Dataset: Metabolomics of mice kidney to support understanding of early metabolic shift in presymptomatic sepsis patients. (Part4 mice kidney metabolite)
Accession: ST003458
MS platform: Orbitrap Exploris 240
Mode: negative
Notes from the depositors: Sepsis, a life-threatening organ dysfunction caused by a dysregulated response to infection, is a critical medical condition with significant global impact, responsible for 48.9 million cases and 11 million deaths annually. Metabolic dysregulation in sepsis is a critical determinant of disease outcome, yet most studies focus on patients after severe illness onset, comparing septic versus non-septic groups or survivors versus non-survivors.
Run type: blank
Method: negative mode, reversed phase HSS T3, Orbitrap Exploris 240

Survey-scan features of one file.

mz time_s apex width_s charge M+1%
525.808 13 4.4e4 7 - -
212.882 13 4.3e4 18 - -
157.931 13 4.1e4 14 - -
172.938 13 3.7e4 34 - -
215.926 13 3.7e4 31 - -
264.874 13 3.6e4 5 - -
258.916 13 3.6e4 13 - -
185.947 13 3.6e4 9 - -
322.879 13 3.4e4 5 - -
178.904 13 3.4e4 7 - -
324.835 13 3.3e4 8 - -
451.808 13 3.2e4 7 - -
175.942 13 3.2e4 17 - -
162.934 13 3.2e4 13 - -
142.897 13 3.0e4 10 - -
486.786 13 2.8e4 7 - -
566.721 13 2.8e4 16 - -
609.722 13 2.8e4 7 - -
119.932 13 2.6e4 20 - -
449.792 13 2.5e4 5 - -
306.829 13 2.4e4 11 - -
340.836 13 2.4e4 7 - -
165.937 13 2.4e4 13 - -
186.934 13 2.3e4 9 - -
601.717 13 2.2e4 14 - -
453.786 14 9.4e4 12 - -
145.941 14 8.8e4 11 - -
554.720 14 8.4e4 7 1 27
148.919 14 8.1e4 23 - -
188.941 14 7.0e4 16 - -
207.919 14 5.6e4 9 - -
104.929 14 5.0e4 71 - -
153.900 14 4.5e4 8 - -
292.869 14 4.4e4 5 - -
229.937 14 4.1e4 10 - -
168.946 14 3.8e4 27 - -
343.870 14 3.6e4 9 - -
342.871 14 3.5e4 11 - -
123.911 14 3.3e4 9 - -
305.860 14 3.2e4 11 - -
334.825 14 3.2e4 6 - -
387.794 14 3.0e4 26 - -
235.910 14 2.8e4 27 - -
149.887 14 2.6e4 9 - -
533.775 14 2.3e4 52 - -
421.796 14 2.3e4 11 - -
194.924 14 2.2e4 29 - -
724.702 14 2.0e4 5 - -
182.897 15 9.5e4 13 - -
172.868 15 8.7e4 19 - -
416.797 15 8.6e4 15 1 20
335.862 15 7.7e4 6 - -
298.835 15 7.5e4 6 - -
234.761 15 7.3e4 13 - -
128.878 15 7.1e4 16 - -
280.869 15 6.4e4 5 - -
189.932 15 5.7e4 8 - -
142.947 15 4.8e4 41 - -
300.953 15 4.6e4 12 - -
339.838 15 4.1e4 6 - -
349.836 15 4.1e4 6 - -
447.814 15 3.8e4 8 - -
161.885 15 3.7e4 14 - -
455.786 15 3.7e4 49 1 47
599.717 15 3.6e4 13 - -
294.869 15 3.5e4 8 - -
601.689 15 2.9e4 11 - -
126.952 15 2.9e4 32 - -
108.936 15 2.7e4 14 - -
476.818 15 2.7e4 10 - -
558.716 15 2.6e4 6 - -
325.833 15 2.6e4 7 - -
287.089 15 2.5e4 21 - -
460.799 15 2.4e4 41 - -
552.724 15 2.4e4 6 - -
164.929 15 2.3e4 5 - -
521.774 15 2.2e4 23 - -
404.846 15 2.0e4 6 - -
203.906 15 3.5e4 10 - -
459.799 15 3.1e4 21 - -
336.822 15 2.9e4 7 - -
193.877 15 2.8e4 13 - -
189.858 15 2.6e4 19 - -
338.820 15 2.6e4 8 - -
159.916 15 2.1e4 8 - -
410.789 15 2.1e4 5 - -
257.768 15 2.1e4 10 - -
232.764 16 9.9e4 12 - -
200.933 16 7.1e4 39 - -
230.766 16 5.5e4 13 - -
562.727 16 4.0e4 9 - -
180.879 16 3.6e4 14 - -
270.866 16 3.2e4 20 - -
138.860 17 5.0e4 16 - -
336.835 17 3.2e4 21 - -
169.945 17 3.1e4 43 - -
334.838 17 8.6e4 16 - -
209.927 17 3.4e4 22 - -
255.770 17 3.4e4 10 - -
188.908 17 2.3e4 30 - -
